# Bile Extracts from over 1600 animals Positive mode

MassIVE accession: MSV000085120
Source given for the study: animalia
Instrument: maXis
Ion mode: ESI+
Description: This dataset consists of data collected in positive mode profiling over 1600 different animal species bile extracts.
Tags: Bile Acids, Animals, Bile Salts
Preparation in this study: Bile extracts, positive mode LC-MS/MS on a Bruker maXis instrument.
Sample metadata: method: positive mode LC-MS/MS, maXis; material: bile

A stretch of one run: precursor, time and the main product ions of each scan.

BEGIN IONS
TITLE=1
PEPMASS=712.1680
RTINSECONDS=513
712.164 9
710.165 65
709.164 100
708.970 2
708.164 11
END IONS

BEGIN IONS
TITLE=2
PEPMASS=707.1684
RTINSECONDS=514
707.168 100
200.952 1
END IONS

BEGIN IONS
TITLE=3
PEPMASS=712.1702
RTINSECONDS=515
712.167 10
710.167 62
709.167 100
708.173 10
200.956 3
END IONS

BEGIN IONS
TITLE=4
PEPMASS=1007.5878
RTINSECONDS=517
942.629 9
941.594 38
940.606 94
940.402 6
939.599 100
939.491 24
939.417 9
835.656 9
598.851 7
541.977 6
530.864 10
530.766 10
430.902 8
378.911 8
362.931 9
323.159 8
270.975 9
226.949 20
216.894 6
200.956 14
174.960 6
158.965 11
END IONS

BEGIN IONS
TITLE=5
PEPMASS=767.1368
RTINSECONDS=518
767.135 100
765.411 2
709.177 2
564.868 2
488.886 2
442.298 8
441.293 29
438.204 2
437.150 2
362.920 2
362.836 4
349.066 3
315.152 2
300.914 3
294.860 2
287.123 2
270.978 2
226.952 18
226.876 3
200.950 6
184.066 4
158.956 2
END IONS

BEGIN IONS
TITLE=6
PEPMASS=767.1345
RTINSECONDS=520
767.140 100
709.523 2
443.309 4
442.292 8
442.229 3
441.294 46
437.176 3
368.885 2
362.904 2
352.794 2
349.069 4
349.011 3
302.144 3
287.112 2
286.982 2
226.952 18
216.923 2
200.948 5
184.891 3
184.071 7
158.968 5
134.999 3
END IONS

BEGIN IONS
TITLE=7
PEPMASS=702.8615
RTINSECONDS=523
701.117 6
700.379 4
558.867 4
498.911 6
430.912 17
430.826 7
362.926 10
362.898 11
360.857 5
355.031 5
302.147 4
301.134 6
295.861 6
294.942 10
294.858 8
264.267 5
227.952 9
226.952 100
226.897 6
184.069 11
158.963 14
125.007 4
END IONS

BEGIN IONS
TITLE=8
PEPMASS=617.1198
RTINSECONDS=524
617.120 100
615.205 3
615.127 4
545.341 2
540.012 2
477.973 3
415.797 2
391.981 2
342.885 2
327.228 2
299.049 3
284.778 2
244.990 2
227.915 2
227.037 3
226.944 3
218.926 4
216.922 5
200.954 5
184.888 2
158.965 2
135.005 2
END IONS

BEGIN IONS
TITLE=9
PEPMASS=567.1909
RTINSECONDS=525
567.188 100
565.149 9
396.902 6
311.292 9
294.816 7
227.950 9
226.948 69
226.873 16
200.959 9
200.914 5
158.966 47
END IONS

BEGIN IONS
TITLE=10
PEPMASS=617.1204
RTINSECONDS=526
617.122 100
615.242 2
615.177 3
614.396 2
539.985 3
410.965 2
390.874 2
359.068 2
301.132 2
300.058 3
299.038 3
264.274 2
226.962 3
218.921 2
216.999 2
216.924 4
190.941 3
158.963 4
END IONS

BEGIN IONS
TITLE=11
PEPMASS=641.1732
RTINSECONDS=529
641.173 100
639.424 5
639.158 29
638.184 6
576.260 5
360.299 6
359.018 5
336.924 7
313.314 5
311.282 10
310.928 6
302.133 11
301.135 26
284.269 5
244.972 5
226.959 11
216.926 7
200.956 33
184.882 6
174.980 5
174.951 10
158.960 5
END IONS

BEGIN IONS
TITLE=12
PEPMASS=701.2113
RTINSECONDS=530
701.214 47
699.206 12
699.142 4
644.426 4
514.464 5
430.834 6
362.935 5
362.907 5
362.841 7
310.924 6
301.223 5
296.893 5
294.942 9
294.872 9
227.928 5
226.951 100
226.870 6
220.147 5
216.919 4
200.952 12
184.888 6
158.967 21
END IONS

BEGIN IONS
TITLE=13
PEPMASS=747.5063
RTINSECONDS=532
745.225 11
745.135 8
472.896 9
471.371 8
470.331 17
469.336 23
419.352 8
410.870 10
404.915 11
336.928 15
320.859 8
310.930 9
302.149 10
301.137 56
274.888 8
270.976 15
245.093 9
226.958 11
216.927 9
200.952 100
184.071 17
158.963 18
END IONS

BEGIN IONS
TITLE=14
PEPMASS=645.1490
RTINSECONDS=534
645.144 100
643.201 3
643.155 4
643.097 3
642.148 5
619.127 11
619.067 4
618.112 8
617.117 18
617.002 3
610.144 3
602.456 3
396.864 3
371.161 4
358.054 3
291.103 3
291.017 3
226.954 3
200.950 10
175.024 3
135.003 3
134.934 3
END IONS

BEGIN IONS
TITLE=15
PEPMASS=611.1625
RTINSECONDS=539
611.160 100
609.168 1
270.985 1
226.956 1
201.953 1
200.953 9
158.963 1
135.002 1
END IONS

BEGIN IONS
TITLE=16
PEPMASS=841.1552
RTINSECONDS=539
841.151 100
838.691 2
781.192 2
778.596 3
654.587 3
498.908 2
436.850 2
430.908 5
430.846 2
362.922 10
362.876 3
336.933 4
310.930 2
294.938 5
265.961 2
226.953 35
226.851 2
200.953 8
184.071 8
174.955 2
158.959 3
146.980 2
END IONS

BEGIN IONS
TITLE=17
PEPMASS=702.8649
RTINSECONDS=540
701.157 27
700.156 6
699.142 5
678.078 4
640.791 4
432.883 4
430.909 14
365.963 4
362.927 21
362.838 4
343.168 4
336.924 4
294.935 14
294.867 8
228.948 4
227.940 5
227.271 4
226.951 100
216.917 5
200.950 11
184.073 6
158.965 14
END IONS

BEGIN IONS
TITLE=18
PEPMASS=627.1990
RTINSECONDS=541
627.194 100
625.277 1
625.225 3
625.156 2
625.111 1
624.156 1
624.052 1
349.057 4
349.013 1
337.936 1
319.165 1
303.130 1
302.139 5
301.141 21
284.809 1
227.961 1
226.952 4
218.919 1
216.924 8
200.953 4
158.968 4
135.001 1
END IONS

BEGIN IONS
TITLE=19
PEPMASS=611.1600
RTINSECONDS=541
611.161 100
609.194 3
609.095 2
544.100 3
543.091 6
336.917 6
320.854 2
310.923 2
282.241 2
252.870 2
242.938 2
226.948 3
226.023 2
216.922 3
215.018 2
201.952 3
200.952 47
200.885 2
184.885 2
174.953 2
158.964 3
134.999 8
END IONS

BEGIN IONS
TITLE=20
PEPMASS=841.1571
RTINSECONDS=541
841.157 100
779.599 4
654.609 4
572.833 3
498.818 4
430.903 9
430.852 3
420.888 3
410.868 3
362.926 12
362.853 3
336.927 7
310.909 3
300.904 3
294.935 5
250.889 3
232.911 4
226.952 56
226.903 4
200.952 9
184.070 9
158.963 9
END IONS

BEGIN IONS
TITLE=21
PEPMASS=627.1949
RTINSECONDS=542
627.191 100
625.162 7
624.180 3
624.143 3
624.038 2
403.266 1
356.066 1
349.055 6
340.349 2
310.933 2
302.135 8
301.140 38
299.186 1
291.909 1
289.894 1
229.974 1
226.951 10
218.920 5
216.925 6
200.949 5
184.884 2
158.965 5
END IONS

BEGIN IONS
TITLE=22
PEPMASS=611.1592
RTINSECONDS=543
611.162 100
609.155 3
609.112 1
608.444 2
608.179 2
336.936 4
336.912 2
302.154 1
299.058 1
295.857 1
270.974 2
264.261 1
226.951 4
226.929 2
219.178 1
216.920 2
200.952 49
175.039 1
158.964 5
135.003 4
134.972 1
132.991 2
END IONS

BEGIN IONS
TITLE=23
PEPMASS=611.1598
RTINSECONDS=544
611.157 100
609.145 28
609.071 4
543.104 5
337.928 3
337.108 3
336.927 12
334.991 3
301.128 4
296.807 3
270.979 5
268.951 3
226.949 12
226.908 5
216.923 5
213.012 3
201.959 3
200.953 88
172.039 3
162.045 3
158.968 5
135.001 11
END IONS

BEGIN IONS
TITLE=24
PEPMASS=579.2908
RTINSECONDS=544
577.492 4
512.988 3
303.147 6
302.145 21
301.141 100
301.089 10
296.244 3
277.212 3
252.876 3
245.057 4
242.942 4
242.852 4
226.946 5
216.914 5
200.954 5
184.888 6
175.033 5
158.963 4
136.003 3
END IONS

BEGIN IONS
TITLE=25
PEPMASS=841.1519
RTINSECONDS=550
841.159 63
566.888 5
488.860 4
446.904 4
436.870 4
430.909 16
404.904 6
394.890 5
370.894 5
364.888 6
362.928 28
336.927 10
310.930 6
298.032 5
294.940 12
244.967 5
227.951 8
226.952 100
216.934 5
201.965 4
200.951 31
158.965 20
END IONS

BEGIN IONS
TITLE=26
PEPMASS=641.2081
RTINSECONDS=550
641.209 100
639.186 7
639.112 2
638.966 1
638.184 2
370.909 1
314.198 1
311.281 2
302.129 2
301.140 4
301.106 2
299.034 1
284.268 2
232.908 3
226.946 4
216.935 1
216.918 1
201.942 1
200.953 13
174.958 2
158.971 3
95.077 1
END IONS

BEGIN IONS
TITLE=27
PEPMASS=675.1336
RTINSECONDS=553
673.226 4
673.174 5
404.901 6
404.810 3
378.912 4
377.204 3
367.070 5
355.056 3
350.063 13
349.059 46
336.926 13
310.833 3
268.939 7
226.955 9
226.930 5
202.009 3
201.952 4
200.953 100
174.954 3
158.959 5
149.025 5
135.005 7
END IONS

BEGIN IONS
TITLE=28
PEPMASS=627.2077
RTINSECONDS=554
625.627 4
625.465 3
625.179 56
625.064 5
624.613 6
624.526 3
624.173 3
349.064 24
340.355 3
311.297 7
310.920 3
303.131 3
302.146 20
302.122 11
302.078 3
301.141 100
299.184 8
226.953 15
218.915 8
216.924 18
200.952 13
158.962 15
END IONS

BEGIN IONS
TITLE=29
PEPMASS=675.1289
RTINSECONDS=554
673.165 100
673.025 5
672.947 2
672.168 90
671.162 10
367.077 2
350.067 3
349.057 26
336.924 6
336.892 5
226.952 5
216.922 3
201.958 4
200.953 58
200.912 6
200.885 3
158.960 4
134.999 2
END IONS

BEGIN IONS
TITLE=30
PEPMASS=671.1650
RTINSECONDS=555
671.165 100
669.193 3
668.190 1
667.405 1
630.377 2
629.377 3
462.831 1
355.061 1
354.833 1
349.046 2
336.924 1
303.023 1
295.818 1
226.953 2
226.037 1
216.925 1
201.954 1
200.950 3
200.922 1
197.974 1
158.971 2
135.003 2
END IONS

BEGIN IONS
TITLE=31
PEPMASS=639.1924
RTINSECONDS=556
639.189 100
637.177 26
573.446 2
379.815 2
378.915 3
311.300 2
311.271 2
310.834 2
302.142 3
301.189 2
301.140 10
301.097 2
296.901 2
283.269 4
252.878 2
233.910 3
232.921 2
226.954 14
200.953 23
200.922 2
175.961 2
158.963 7
END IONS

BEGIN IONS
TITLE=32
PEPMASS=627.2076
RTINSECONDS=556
625.177 45
625.124 17
624.634 8
367.065 4
352.918 3
349.051 12
342.152 4
341.353 4
340.366 4
311.288 4
302.142 16
301.139 100
301.062 7
300.893 4
228.952 4
226.952 26
218.923 8
216.921 14
200.956 13
174.955 4
158.964 11
135.004 4
END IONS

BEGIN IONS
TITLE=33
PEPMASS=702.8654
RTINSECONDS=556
701.188 4
430.897 4
430.845 2
373.246 2
363.318 2
362.919 10
362.858 2
352.923 3
336.913 2
294.944 4
232.906 2
227.953 4
226.951 100
216.932 3
200.956 7
174.951 2
158.964 24
END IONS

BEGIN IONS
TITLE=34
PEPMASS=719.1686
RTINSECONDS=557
719.175 100
717.170 9
716.197 6
716.165 6
693.157 3
693.101 3
692.112 3
691.141 9
497.287 5
380.952 3
378.912 3
336.896 3
310.930 7
244.977 5
243.934 4
242.938 5
226.951 14
218.922 4
200.952 15
176.065 4
174.955 5
158.966 10
END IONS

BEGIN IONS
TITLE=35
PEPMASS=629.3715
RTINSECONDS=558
629.372 93
627.351 5
627.174 16
626.182 14
558.925 4
543.116 5
349.038 13
303.149 5
302.146 13
301.144 100
270.977 6
254.030 6
226.951 24
218.917 15
216.917 5
200.952 5
176.066 5
174.947 4
162.996 5
158.966 18
END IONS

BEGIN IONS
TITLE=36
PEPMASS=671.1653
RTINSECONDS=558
671.162 100
669.184 18
669.150 11
668.235 6
631.386 9
630.371 25
629.367 44
617.144 5
544.116 5
526.310 5
349.056 11
299.052 6
270.975 8
226.954 18
225.044 4
216.924 8
201.961 6
200.953 18
158.975 11
135.005 11
END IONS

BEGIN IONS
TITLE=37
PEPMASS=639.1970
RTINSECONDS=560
639.190 100
637.177 16
630.638 2
436.242 2
302.145 3
301.220 3
301.140 13
299.117 2
298.007 2
295.930 2
283.234 2
244.982 2
242.938 2
233.081 2
227.964 3
226.952 10
200.954 23
200.925 5
162.042 2
158.966 8
135.003 3
END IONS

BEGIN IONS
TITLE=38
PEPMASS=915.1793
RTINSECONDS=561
915.170 100
855.194 3
504.756 3
446.921 4
437.865 3
436.877 5
368.887 6
357.071 3
356.060 3
352.905 5
336.919 12
300.066 3
294.937 4
268.941 4
234.893 4
226.952 20
216.929 7
200.955 12
174.958 3
167.047 3
158.953 5
135.000 3
END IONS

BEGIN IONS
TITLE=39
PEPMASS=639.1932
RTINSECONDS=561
639.191 100
637.180 36
637.121 8
569.437 5
501.973 4
357.205 4
355.028 5
336.915 4
302.138 7
301.137 19
294.934 4
283.260 10
283.238 4
283.125 3
234.954 4
228.950 4
226.946 13
216.945 5
200.953 32
200.900 4
162.054 4
158.965 9
END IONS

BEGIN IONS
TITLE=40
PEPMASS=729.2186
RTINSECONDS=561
729.214 100
727.227 12
726.181 9
686.437 11
685.446 10
685.364 9
658.451 6
574.108 8
456.834 7
389.854 7
388.848 8
320.860 10
310.912 8
301.143 6
294.946 7
252.880 10
227.956 7
226.955 28
216.930 15
200.953 21
158.967 29
128.943 6
END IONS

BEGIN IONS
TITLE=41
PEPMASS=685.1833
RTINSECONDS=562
685.180 100
683.164 2
682.208 1
358.080 1
299.047 1
275.103 1
226.958 1
223.064 1
218.924 1
216.922 3
200.946 1
158.966 1
END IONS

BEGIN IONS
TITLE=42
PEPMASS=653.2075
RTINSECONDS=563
653.205 100
651.201 18
650.238 2
609.430 6
608.425 2
583.392 3
462.897 2
336.913 3
322.884 2
310.936 2
270.975 2
244.974 5
244.021 2
242.945 2
226.949 6
216.924 4
200.952 7
184.893 2
176.060 4
174.948 6
158.968 5
135.001 2
END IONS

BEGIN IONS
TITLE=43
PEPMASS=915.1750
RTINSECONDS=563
915.178 100
856.217 5
569.362 6
546.808 5
472.911 7
436.880 5
430.922 5
404.919 14
379.925 5
378.913 10
368.881 6
362.914 5
352.874 7
336.929 16
270.985 7
252.872 5
227.957 6
226.954 37
216.923 10
200.957 19
174.955 5
158.962 15
END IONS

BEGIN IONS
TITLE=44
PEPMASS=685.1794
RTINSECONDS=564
685.179 100
683.213 5
683.180 4
683.117 1
682.176 2
682.014 1
516.272 1
413.034 1
352.903 1
303.009 1
299.060 2
275.100 1
245.073 2
226.950 7
226.917 1
218.916 2
216.925 8
200.956 4
190.922 1
168.106 1
158.968 5
107.970 1
END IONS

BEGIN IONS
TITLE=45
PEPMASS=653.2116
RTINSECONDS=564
653.206 100
651.200 17
650.662 2
650.168 3
609.414 4
609.364 3
472.812 2
364.874 3
323.951 2
244.982 2
242.938 3
226.951 14
216.925 4
213.023 2
200.952 9
190.923 3
176.059 2
175.954 3
174.955 8
158.962 2
135.003 3
134.978 3
END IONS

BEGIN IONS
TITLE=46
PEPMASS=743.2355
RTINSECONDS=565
743.235 100
741.211 8
741.033 3
740.277 3
740.183 4
687.150 2
686.168 2
521.154 7
521.108 2
404.920 6
404.891 3
362.914 2
359.224 2
336.926 27
336.854 4
301.138 3
270.979 6
226.947 14
216.922 5
200.954 80
184.074 2
158.965 7
END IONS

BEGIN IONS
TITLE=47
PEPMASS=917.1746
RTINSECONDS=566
917.177 100
915.169 85
915.062 18
914.990 10
498.915 6
480.846 8
446.898 6
430.910 5
405.806 5
404.917 8
378.874 8
362.925 8
336.927 8
301.142 7
294.948 7
281.914 5
226.952 34
216.919 8
200.955 21
174.957 10
158.959 5
140.071 6
END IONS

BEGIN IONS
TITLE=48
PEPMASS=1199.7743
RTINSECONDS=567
1199.778 100
1197.771 10
1197.549 2
1197.463 1
1140.611 1
862.775 1
744.825 1
718.846 1
692.841 1
556.876 1
516.950 1
488.833 1
477.144 1
430.903 1
420.886 2
362.931 1
229.984 1
226.957 3
219.170 1
216.931 1
200.956 1
158.967 1
END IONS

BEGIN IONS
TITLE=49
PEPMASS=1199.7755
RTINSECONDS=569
1199.775 100
1197.741 2
1197.646 1
899.609 1
899.466 1
624.831 1
540.896 1
401.846 1
END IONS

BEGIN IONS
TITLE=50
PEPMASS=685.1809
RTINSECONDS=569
685.181 100
683.554 4
683.220 20
683.162 33
682.219 6
617.118 6
543.107 4
449.028 4
355.062 9
226.949 7
218.917 7
217.911 4
216.919 10
158.960 4
END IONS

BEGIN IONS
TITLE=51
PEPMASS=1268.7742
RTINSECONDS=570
1233.142 5
1202.781 9
1201.805 40
1201.707 12
1201.636 8
1201.589 5
1200.773 51
1200.570 6
1199.782 100
1199.603 7
1199.459 5
1199.388 5
556.868 6
488.871 5
472.895 5
430.890 8
362.921 5
226.953 17
208.883 5
158.022 5
END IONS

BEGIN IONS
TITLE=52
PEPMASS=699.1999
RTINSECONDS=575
699.197 100
697.188 13
696.215 2
646.363 2
645.375 7
562.518 2
485.357 2
430.913 2
394.868 1
362.925 3
359.029 2
344.973 2
294.947 3
294.905 2
294.848 2
286.989 2
258.919 2
226.952 46
216.925 2
200.954 6
190.918 2
158.967 12
END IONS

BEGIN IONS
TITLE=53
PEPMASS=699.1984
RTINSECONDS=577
699.197 100
697.187 7
657.405 4
647.360 3
645.356 5
544.208 2
430.920 5
427.857 2
362.925 6
332.860 3
326.895 2
324.902 2
302.946 2
299.051 2
294.930 4
232.915 2
228.951 2
226.952 81
218.930 2
216.927 4
200.953 6
158.965 29
END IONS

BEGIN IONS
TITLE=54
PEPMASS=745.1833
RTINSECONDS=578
745.185 100
743.247 1
743.167 2
741.217 1
472.909 2
405.913 1
404.903 3
355.082 1
336.928 7
310.936 1
270.976 4
265.969 1
228.955 1
226.954 6
216.927 2
209.032 1
201.962 2
200.952 23
184.070 1
158.963 3
158.937 1
134.999 1
END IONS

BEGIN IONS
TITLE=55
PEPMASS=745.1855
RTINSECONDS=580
745.183 100
743.220 7
743.180 9
743.081 3
540.880 2
472.906 4
404.912 5
378.903 2
357.068 2
336.925 14
320.861 2
299.055 2
270.978 7
270.939 2
265.980 2
226.949 11
218.919 2
216.921 3
200.952 54
184.069 3
158.959 4
136.011 2
END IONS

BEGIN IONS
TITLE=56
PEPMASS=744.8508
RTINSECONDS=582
743.227 12
743.182 17
741.214 9
485.247 6
474.968 7
474.912 7
472.902 17
472.874 16
437.180 7
406.945 16
404.916 35
336.926 100
336.829 8
300.057 7
270.971 26
268.938 14
268.919 9
226.952 63
216.905 8
200.954 95
158.972 11
135.004 8
END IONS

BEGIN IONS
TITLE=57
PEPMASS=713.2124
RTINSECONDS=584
713.211 100
711.191 36
710.275 8
575.446 3
378.910 3
327.045 2
326.981 2
307.860 3
270.961 2
227.958 3
226.952 6
219.918 3
218.919 3
216.926 4
200.953 9
176.062 3
167.055 2
158.969 8
END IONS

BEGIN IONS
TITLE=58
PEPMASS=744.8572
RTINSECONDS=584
743.208 16
743.161 12
742.235 6
741.200 6
691.147 6
608.881 6
472.900 25
471.346 6
410.858 6
406.938 10
404.914 31
404.841 10
362.901 8
336.922 55
294.924 10
270.973 30
226.951 22
226.930 26
218.873 6
216.928 10
201.954 8
200.952 100
END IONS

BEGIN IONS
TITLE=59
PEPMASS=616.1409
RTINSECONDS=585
616.140 100
422.982 5
359.068 7
358.065 13
357.064 10
355.063 5
303.063 5
302.051 7
301.056 8
300.057 6
288.005 5
287.007 5
286.016 5
285.003 6
241.095 8
240.098 9
239.097 7
239.077 5
226.956 4
200.954 5
169.052 6
167.061 6
END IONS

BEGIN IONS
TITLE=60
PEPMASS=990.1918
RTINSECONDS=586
990.192 100
586.801 10
582.862 11
540.884 9
514.877 21
448.912 10
446.907 28
430.917 14
404.899 9
394.885 9
380.876 9
378.908 20
362.910 9
336.905 9
310.929 11
300.975 9
244.969 10
226.952 95
226.890 8
216.912 8
200.949 16
158.966 13
END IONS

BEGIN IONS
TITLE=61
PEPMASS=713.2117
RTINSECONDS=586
713.210 100
711.198 49
710.223 8
644.459 6
585.574 5
437.195 13
373.242 9
365.847 5
325.823 6
310.934 6
244.983 9
242.937 7
226.952 33
218.925 5
216.922 21
200.956 13
200.936 7
174.953 10
158.965 16
158.930 7
135.000 6
END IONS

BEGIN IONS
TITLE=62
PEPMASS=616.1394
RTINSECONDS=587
616.133 100
614.487 7
421.997 7
359.068 11
358.051 25
357.074 28
357.032 9
356.067 20
347.991 9
288.005 11
287.010 16
286.002 10
277.065 8
242.090 15
241.097 19
239.089 7
226.956 10
226.909 10
223.067 7
218.917 11
216.924 37
200.948 9
END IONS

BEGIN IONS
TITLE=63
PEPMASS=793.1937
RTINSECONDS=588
793.191 100
791.268 7
791.158 12
790.652 6
766.155 7
765.167 9
503.871 5
430.899 5
404.908 7
388.852 9
355.063 5
352.892 6
352.864 8
336.928 21
287.200 5
272.006 6
226.951 57
216.920 20
200.954 35
178.129 10
158.964 21
127.084 8
END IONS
